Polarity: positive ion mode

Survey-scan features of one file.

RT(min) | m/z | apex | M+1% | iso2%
14.76 | 110.020 | 1.5e1 | - | -
14.76 | 513.236 | 1.3e1 | - | -
14.77 | 284.921 | 2.5e1 | - | -
14.77 | 115.969 | 2.1e1 | - | -
14.77 | 545.410 | 1.8e1 | - | -
14.77 | 544.499 | 1.1e1 | 48 | -
14.77 | 137.970 | 9.1e0 | - | -
14.78 | 302.991 | 4.7e1 | - | -
14.79 | 622.636 | 1.7e1 | - | -
14.79 | 144.991 | 1.4e1 | - | -
14.79 | 646.639 | 1.0e1 | - | -
14.80 | 498.511 | 1.4e1 | - | -
14.81 | 141.992 | 3.5e1 | - | -
14.81 | 100.018 | 1.9e1 | - | -
14.81 | 594.602 | 1.6e1 | - | -
14.81 | 590.584 | 1.5e1 | - | -
14.82 | 508.502 | 2.5e1 | - | -
14.82 | 536.518 | 1.7e1 | - | -
14.82 | 639.146 | 1.6e1 | - | -
14.82 | 146.982 | 1.1e1 | - | -
14.82 | 581.222 | 9.1e0 | - | -
14.82 | 186.986 | 3.8e1 | - | -
14.82 | 546.484 | 1.1e1 | - | -
14.82 | 315.278 | 8.3e0 | - | -
14.83 | 304.988 | 2.1e1 | - | -
14.84 | 534.499 | 2.2e1 | - | -
14.84 | 102.132 | 1.7e1 | - | -
14.84 | 100.966 | 1.4e1 | - | -
14.84 | 311.157 | 1.3e1 | - | -
14.85 | 140.999 | 4.2e1 | - | -
14.85 | 486.292 | 1.6e1 | - | -
14.85 | 544.198 | 1.0e1 | - | -
14.86 | 311.273 | 3.0e1 | - | -
14.86 | 241.894 | 2.0e1 | - | -
14.86 | 582.609 | 1.7e1 | - | -
14.86 | 715.215 | 1.5e1 | - | -
14.86 | 512.526 | 1.3e1 | - | -
14.86 | 674.649 | 8.1e0 | - | -
14.87 | 145.962 | 2.5e1 | - | -
14.87 | 354.183 | 1.7e1 | - | -
14.87 | 466.445 | 1.5e1 | - | -
14.87 | 606.613 | 2.2e1 | - | -
14.87 | 639.122 | 1.7e1 | - | -
14.88 | 580.218 | 2.6e1 | - | -
14.88 | 637.319 | 1.9e1 | - | -
14.88 | 648.621 | 1.2e1 | - | -
14.88 | 684.169 | 9.1e0 | - | -
14.89 | 548.526 | 2.2e1 | - | -
14.89 | 608.642 | 2.2e1 | - | -
14.90 | 552.550 | 2.3e1 | - | -
14.90 | 594.608 | 2.0e1 | - | -
14.90 | 256.928 | 1.6e1 | - | -
14.90 | 114.022 | 1.5e1 | - | -
14.90 | 635.648 | 1.1e1 | - | -
14.90 | 602.573 | 1.1e1 | - | -
14.90 | 603.593 | 1.0e1 | - | -
14.91 | 100.015 | 2.7e1 | - | -
14.91 | 101.512 | 1.9e1 | - | -
14.91 | 582.231 | 1.9e1 | - | -
14.92 | 532.488 | 1.9e1 | - | -
14.92 | 687.153 | 1.9e1 | - | -
14.92 | 610.625 | 1.6e1 | - | -
14.92 | 639.162 | 1.6e1 | - | -
14.92 | 239.246 | 1.3e1 | - | -
14.92 | 186.990 | 4.6e1 | - | -
14.92 | 245.892 | 4.1e1 | - | -
14.92 | 480.457 | 2.1e1 | - | -
14.92 | 165.998 | 2.0e1 | - | -
14.92 | 313.915 | 1.8e1 | - | -
14.92 | 182.197 | 1.7e1 | - | -
14.92 | 509.509 | 1.0e1 | - | -
14.93 | 596.624 | 1.5e1 | - | -
14.93 | 484.501 | 1.1e1 | - | -
14.94 | 291.623 | 1.4e1 | - | -
14.94 | 498.508 | 1.1e1 | - | -
14.94 | 149.031 | 8.1e0 | - | -
14.95 | 284.926 | 3.4e1 | - | -
14.95 | 536.533 | 2.7e1 | - | -
14.95 | 538.547 | 2.5e1 | - | -
14.96 | 508.500 | 2.9e1 | - | -
14.96 | 558.527 | 1.1e1 | - | -
14.96 | 167.989 | 1.0e1 | - | -
14.97 | 314.287 | 5.1e1 | - | -
14.97 | 223.997 | 4.4e1 | - | -
14.98 | 354.347 | 5.0e1 | - | -
14.98 | 524.518 | 2.3e1 | - | -
14.98 | 482.486 | 2.1e1 | - | -
14.98 | 498.518 | 1.7e1 | - | -
14.98 | 263.251 | 3.5e1 | - | -
14.98 | 580.580 | 2.3e1 | - | -
14.98 | 715.182 | 1.2e1 | - | -
14.99 | 467.288 | 5.5e1 | - | -
14.99 | 543.217 | 3.9e1 | - | -
14.99 | 447.260 | 2.6e1 | - | -
14.99 | 141.963 | 2.6e1 | - | -
14.99 | 577.558 | 1.2e1 | - | -
14.99 | 481.472 | 1.0e1 | - | -
14.99 | 505.466 | 9.1e0 | - | -
14.99 | 264.246 | 9.1e0 | - | -
15.00 | 186.985 | 3.1e1 | - | -
15.00 | 449.270 | 2.7e1 | 45 | -
15.00 | 615.413 | 1.3e1 | - | -
15.00 | 605.584 | 1.1e1 | - | -
15.01 | 564.562 | 2.4e1 | - | -
15.01 | 628.595 | 1.2e1 | - | -
15.01 | 586.547 | 1.1e1 | - | -
15.02 | 508.491 | 2.4e1 | - | -
15.02 | 582.246 | 1.6e1 | - | -
15.03 | 117.970 | 1.9e1 | - | -
15.03 | 113.523 | 1.0e1 | - | -
15.03 | 186.990 | 4.5e1 | - | -
15.03 | 314.293 | 4.1e1 | - | -
15.03 | 156.999 | 2.2e1 | - | -
15.03 | 580.223 | 2.2e1 | - | -
15.03 | 715.220 | 1.7e1 | - | -
15.03 | 567.588 | 1.1e1 | - | -
15.04 | 646.647 | 1.8e1 | - | -
15.04 | 638.675 | 1.6e1 | - | -
15.04 | 609.615 | 1.4e1 | - | -
15.04 | 704.722 | 1.0e1 | - | -
15.05 | 284.920 | 4.3e1 | - | -
15.05 | 552.556 | 2.4e1 | 33 | -
15.05 | 622.641 | 2.4e1 | - | -
15.05 | 641.149 | 1.8e1 | - | -
15.05 | 660.651 | 1.3e1 | - | -
15.06 | 115.970 | 4.8e1 | - | -
15.06 | 508.279 | 3.2e1 | - | -
15.06 | 506.489 | 1.9e1 | - | -
15.06 | 283.296 | 1.8e1 | - | -
15.06 | 539.546 | 1.7e1 | - | -
15.06 | 618.603 | 1.5e1 | - | -
15.06 | 607.618 | 1.5e1 | - | -
15.06 | 572.532 | 1.5e1 | - | -
15.06 | 436.393 | 1.3e1 | - | -
15.07 | 548.531 | 2.8e1 | - | -
15.07 | 100.965 | 2.6e1 | - | -
15.07 | 576.563 | 2.1e1 | - | -
15.07 | 113.973 | 1.5e1 | - | -
15.07 | 215.899 | 1.0e1 | - | -
15.08 | 594.607 | 2.4e1 | - | -
15.08 | 564.554 | 2.2e1 | - | -
15.08 | 602.585 | 1.7e1 | - | -
15.08 | 518.500 | 1.2e1 | - | -
15.08 | 927.262 | 9.9e0 | - | -
15.09 | 660.642 | 1.5e1 | - | -
15.09 | 470.480 | 1.0e1 | - | -
15.09 | 512.530 | 3.0e1 | - | -
15.09 | 449.284 | 2.8e1 | - | -
15.09 | 527.532 | 1.1e1 | - | -
15.09 | 661.660 | 1.1e1 | - | -
15.09 | 124.968 | 1.0e1 | - | -
15.09 | 468.293 | 1.0e1 | - | -
15.10 | 580.596 | 3.4e1 | - | -
15.10 | 592.593 | 2.5e1 | 60 | -
15.10 | 598.620 | 1.7e1 | - | -
15.11 | 510.515 | 3.6e1 | - | -
15.11 | 291.277 | 2.3e1 | - | -
15.11 | 157.000 | 2.0e1 | - | -
15.11 | 561.526 | 1.2e1 | - | -
15.11 | 600.549 | 1.2e1 | - | -
15.12 | 142.996 | 3.8e1 | - | -
15.12 | 114.021 | 2.2e1 | - | -
15.12 | 497.494 | 1.2e1 | - | -
15.12 | 569.601 | 1.0e1 | - | -
15.13 | 141.958 | 2.5e1 | - | -
15.13 | 546.515 | 2.2e1 | - | -
15.13 | 650.671 | 2.1e1 | - | -
15.13 | 674.679 | 1.7e1 | - | -
15.13 | 532.498 | 1.7e1 | - | -
15.14 | 543.209 | 3.4e1 | - | -
15.14 | 606.616 | 2.3e1 | - | -
15.14 | 644.621 | 1.8e1 | - | -
15.14 | 113.970 | 1.8e1 | - | -
15.14 | 337.273 | 1.8e1 | - | -
15.14 | 100.959 | 1.5e1 | - | -
15.14 | 537.518 | 1.2e1 | - | -
15.14 | 538.221 | 1.1e1 | - | -
15.14 | 716.240 | 8.1e0 | - | -
15.15 | 145.963 | 5.5e1 | - | -
15.15 | 524.529 | 3.3e1 | - | -
15.15 | 533.485 | 1.0e1 | - | -
15.15 | 612.656 | 9.1e0 | - | -
15.16 | 284.927 | 4.7e1 | - | -
15.16 | 166.000 | 3.6e1 | - | -
15.16 | 576.555 | 2.9e1 | - | -
15.16 | 539.205 | 2.3e1 | - | -
15.16 | 554.582 | 2.3e1 | - | -
15.16 | 616.592 | 1.6e1 | - | -
15.16 | 167.993 | 1.4e1 | - | -
15.16 | 102.511 | 9.1e0 | - | -
15.17 | 590.578 | 2.7e1 | - | -
15.18 | 541.212 | 4.9e1 | - | -
15.18 | 138.983 | 3.3e1 | - | -
15.18 | 636.651 | 2.8e1 | - | -
15.18 | 568.569 | 2.1e1 | - | -
15.19 | 564.566 | 3.2e1 | - | -
15.19 | 302.986 | 2.5e1 | - | -
15.19 | 594.612 | 2.4e1 | - | -
15.20 | 508.282 | 3.3e1 | - | -
15.20 | 578.566 | 3.1e1 | - | -
15.20 | 618.615 | 2.6e1 | - | -
15.20 | 579.579 | 2.4e1 | - | -
15.20 | 593.587 | 1.8e1 | - | -
15.20 | 480.467 | 1.8e1 | - | -
15.20 | 465.270 | 1.3e1 | - | -
15.21 | 508.492 | 3.0e1 | 47 | -
15.21 | 543.219 | 2.7e1 | - | -
15.21 | 600.561 | 2.3e1 | - | -
15.22 | 241.897 | 2.0e1 | - | -
15.22 | 551.557 | 1.1e1 | - | -
15.22 | 109.524 | 9.1e0 | - | -
15.23 | 620.623 | 3.1e1 | - | -
15.23 | 314.286 | 2.4e1 | - | -
15.23 | 630.616 | 2.2e1 | - | -
15.23 | 471.250 | 1.1e1 | - | -
15.24 | 623.639 | 1.8e1 | - | -
15.24 | 633.625 | 1.7e1 | - | -
15.24 | 492.466 | 1.6e1 | - | -
15.24 | 111.283 | 1.0e1 | - | -
15.24 | 207.023 | 1.0e1 | - | -
15.25 | 115.972 | 5.1e1 | - | -
15.25 | 591.262 | 4.5e1 | - | -
15.25 | 604.571 | 2.6e1 | - | -
15.25 | 146.984 | 2.3e1 | - | -
15.25 | 523.513 | 1.7e1 | - | -
15.25 | 156.996 | 1.7e1 | - | -
15.25 | 511.512 | 1.2e1 | - | -
15.25 | 186.987 | 5.0e1 | - | -
15.25 | 101.512 | 4.1e1 | - | -
15.25 | 664.683 | 1.9e1 | - | -
15.25 | 580.234 | 1.1e1 | - | -
15.25 | 521.496 | 1.0e1 | - | -
15.26 | 165.995 | 3.9e1 | - | -
15.27 | 589.255 | 3.6e1 | - | -
15.27 | 606.595 | 2.6e1 | - | -
15.27 | 185.994 | 1.5e1 | - | -
15.27 | 654.622 | 1.3e1 | - | -
15.28 | 117.968 | 2.0e1 | - | -
15.28 | 590.272 | 1.6e1 | - | -
15.28 | 657.264 | 1.2e1 | - | -
15.29 | 582.597 | 2.5e1 | - | -
15.29 | 511.519 | 1.7e1 | - | -
15.29 | 549.525 | 1.6e1 | - | -
15.30 | 524.534 | 3.7e1 | - | -
15.30 | 578.573 | 3.6e1 | - | -
15.30 | 646.640 | 2.5e1 | - | -
15.30 | 103.963 | 1.9e1 | - | -
15.30 | 137.972 | 1.5e1 | - | -
15.30 | 561.142 | 1.4e1 | - | -
15.30 | 708.709 | 1.2e1 | - | -
15.31 | 245.886 | 4.1e1 | - | -
15.31 | 566.576 | 4.1e1 | - | -
15.31 | 393.220 | 3.8e1 | - | -
15.31 | 510.509 | 3.6e1 | - | -
15.31 | 568.601 | 2.8e1 | - | -
15.31 | 114.019 | 2.4e1 | - | -
15.31 | 569.189 | 1.6e1 | - | -
15.31 | 466.448 | 1.3e1 | - | -
15.31 | 550.540 | 4.0e1 | - | -
15.31 | 559.139 | 3.5e1 | - | -
15.31 | 165.999 | 3.1e1 | - | -
15.31 | 582.223 | 2.7e1 | - | -
15.31 | 630.608 | 2.4e1 | - | -
15.31 | 676.677 | 2.4e1 | - | -
15.31 | 586.546 | 1.7e1 | - | -
15.31 | 124.973 | 1.2e1 | - | -
15.31 | 167.987 | 1.2e1 | - | -
15.31 | 616.269 | 1.0e1 | - | -
15.32 | 594.608 | 4.8e1 | - | -
15.32 | 142.993 | 3.5e1 | - | -
15.32 | 576.553 | 3.3e1 | - | -
15.32 | 138.981 | 2.9e1 | - | -
15.32 | 650.660 | 2.5e1 | - | -
15.32 | 146.990 | 2.3e1 | - | -
15.32 | 652.680 | 1.9e1 | - | -
15.32 | 109.521 | 9.8e0 | - | -
15.33 | 562.538 | 3.4e1 | - | -
15.33 | 584.618 | 1.4e1 | - | -
15.33 | 149.028 | 9.1e0 | - | -
15.34 | 536.534 | 4.3e1 | - | -
15.34 | 606.617 | 3.2e1 | - | -
15.34 | 270.290 | 2.8e1 | - | -
15.34 | 154.976 | 1.7e1 | - | -
15.35 | 562.548 | 3.2e1 | - | -
15.35 | 625.650 | 1.6e1 | - | -
15.35 | 258.915 | 1.2e1 | - | -
15.36 | 245.890 | 4.3e1 | - | -
15.36 | 538.543 | 4.1e1 | - | -
15.36 | 565.564 | 2.3e1 | - | -
15.36 | 256.921 | 2.2e1 | - | -
15.36 | 637.652 | 1.7e1 | - | -
15.36 | 561.531 | 1.7e1 | - | -
15.36 | 704.698 | 1.4e1 | - | -
15.36 | 478.461 | 9.1e0 | - | -
15.36 | 101.013 | 3.5e1 | - | -
15.36 | 110.023 | 2.1e1 | - | -
15.36 | 157.003 | 1.7e1 | - | -
15.36 | 718.746 | 1.5e1 | - | -
15.36 | 558.508 | 1.3e1 | - | -
15.36 | 182.199 | 1.3e1 | - | -
15.37 | 522.514 | 3.9e1 | - | -
15.37 | 453.800 | 2.1e1 | - | -
15.37 | 482.492 | 1.7e1 | - | -
15.37 | 518.486 | 1.3e1 | - | -
15.37 | 207.025 | 1.0e1 | - | -
15.38 | 524.519 | 4.0e1 | - | -
15.38 | 338.349 | 3.9e1 | - | -
15.38 | 618.618 | 3.1e1 | - | -
15.38 | 650.674 | 2.5e1 | - | -
15.38 | 549.536 | 2.1e1 | - | -
15.38 | 513.530 | 1.4e1 | - | -
15.39 | 568.587 | 3.9e1 | - | -
15.39 | 115.971 | 3.3e1 | - | -
15.39 | 146.984 | 2.4e1 | - | -
15.39 | 674.670 | 1.8e1 | - | -
15.39 | 589.565 | 1.5e1 | - | -
15.39 | 391.280 | 1.2e1 | - | -
15.40 | 594.600 | 4.1e1 | - | -
15.40 | 596.617 | 3.0e1 | - | -
15.40 | 508.498 | 2.9e1 | - | -
15.40 | 660.648 | 2.2e1 | - | -
15.40 | 244.899 | 1.7e1 | - | -
15.40 | 246.890 | 1.2e1 | - | -
15.40 | 701.668 | 1.0e1 | - | -
15.40 | 422.385 | 9.1e0 | - | -
15.41 | 658.628 | 1.8e1 | - | -
15.41 | 641.623 | 1.4e1 | - | -
15.41 | 102.097 | 1.2e1 | - | -
15.41 | 702.701 | 1.1e1 | - | -
15.42 | 564.558 | 4.6e1 | - | -
15.42 | 606.597 | 3.4e1 | - | -
15.42 | 494.484 | 2.4e1 | - | -
15.42 | 547.519 | 1.6e1 | - | -
15.42 | 468.464 | 1.4e1 | - | -
15.42 | 137.970 | 1.3e1 | - | -
15.42 | 314.293 | 1.2e1 | - | -
15.42 | 113.971 | 1.2e1 | - | -
15.42 | 113.527 | 9.1e0 | - | -
15.42 | 369.303 | 3.8e1 | - | -
15.42 | 610.631 | 3.0e1 | - | -
15.42 | 574.546 | 2.9e1 | - | -
15.42 | 633.608 | 1.8e1 | - | -
15.43 | 145.961 | 3.7e1 | - | -
15.43 | 646.625 | 2.7e1 | - | -
15.43 | 541.201 | 2.3e1 | - | -
15.44 | 224.000 | 5.5e1 | - | -
15.44 | 537.520 | 2.3e1 | - | -
15.44 | 621.625 | 2.2e1 | - | -
15.44 | 532.507 | 2.1e1 | - | -
15.44 | 468.469 | 1.6e1 | - | -
15.44 | 645.616 | 1.5e1 | - | -
15.44 | 183.972 | 1.2e1 | - | -
15.44 | 639.172 | 9.8e0 | - | -
15.44 | 697.673 | 8.9e0 | - | -
15.45 | 542.575 | 1.8e1 | - | -
15.45 | 611.634 | 1.6e1 | - | -
15.46 | 592.594 | 4.8e1 | - | -
15.46 | 568.602 | 3.5e1 | - | -
15.46 | 603.574 | 2.0e1 | - | -
15.46 | 665.689 | 2.0e1 | - | -
15.46 | 653.680 | 1.7e1 | - | -
15.46 | 454.439 | 1.2e1 | - | -
15.47 | 564.564 | 5.7e1 | - | -
15.47 | 540.552 | 3.9e1 | - | -
15.47 | 551.542 | 2.3e1 | - | -
15.47 | 525.538 | 2.0e1 | - | -
15.47 | 497.505 | 1.7e1 | - | -
15.47 | 691.702 | 1.4e1 | - | -
15.47 | 538.551 | 4.7e1 | - | -
15.47 | 588.556 | 4.4e1 | - | -
15.47 | 142.995 | 2.9e1 | - | -
15.47 | 165.998 | 2.7e1 | - | -
15.47 | 471.263 | 1.4e1 | - | -
15.48 | 284.918 | 3.8e1 | - | -
15.48 | 522.528 | 3.1e1 | - | -
15.48 | 520.493 | 2.9e1 | - | -
15.48 | 660.665 | 2.5e1 | - | -
15.48 | 657.604 | 1.3e1 | - | -
15.48 | 509.509 | 1.2e1 | - | -
15.48 | 149.028 | 1.0e1 | - | -
15.48 | 687.659 | 8.1e0 | - | -
15.49 | 186.989 | 4.3e1 | - | -
15.49 | 606.610 | 3.9e1 | - | -
15.49 | 539.547 | 3.2e1 | - | -
15.49 | 672.641 | 1.7e1 | - | -
15.49 | 256.924 | 1.7e1 | - | -
15.50 | 634.633 | 4.2e1 | - | -
15.50 | 512.521 | 3.5e1 | - | -
15.50 | 676.679 | 2.4e1 | - | -
15.50 | 492.454 | 1.4e1 | - | -
15.50 | 698.672 | 1.3e1 | - | -
15.51 | 552.560 | 5.2e1 | - | -
15.51 | 622.635 | 3.6e1 | - | -
15.51 | 496.494 | 2.9e1 | - | -
15.51 | 619.617 | 2.3e1 | - | -
15.51 | 714.684 | 1.8e1 | - | -
15.51 | 182.197 | 1.3e1 | - | -
15.52 | 582.612 | 4.5e1 | - | -
15.52 | 524.537 | 4.5e1 | - | -
15.52 | 548.531 | 3.9e1 | - | -
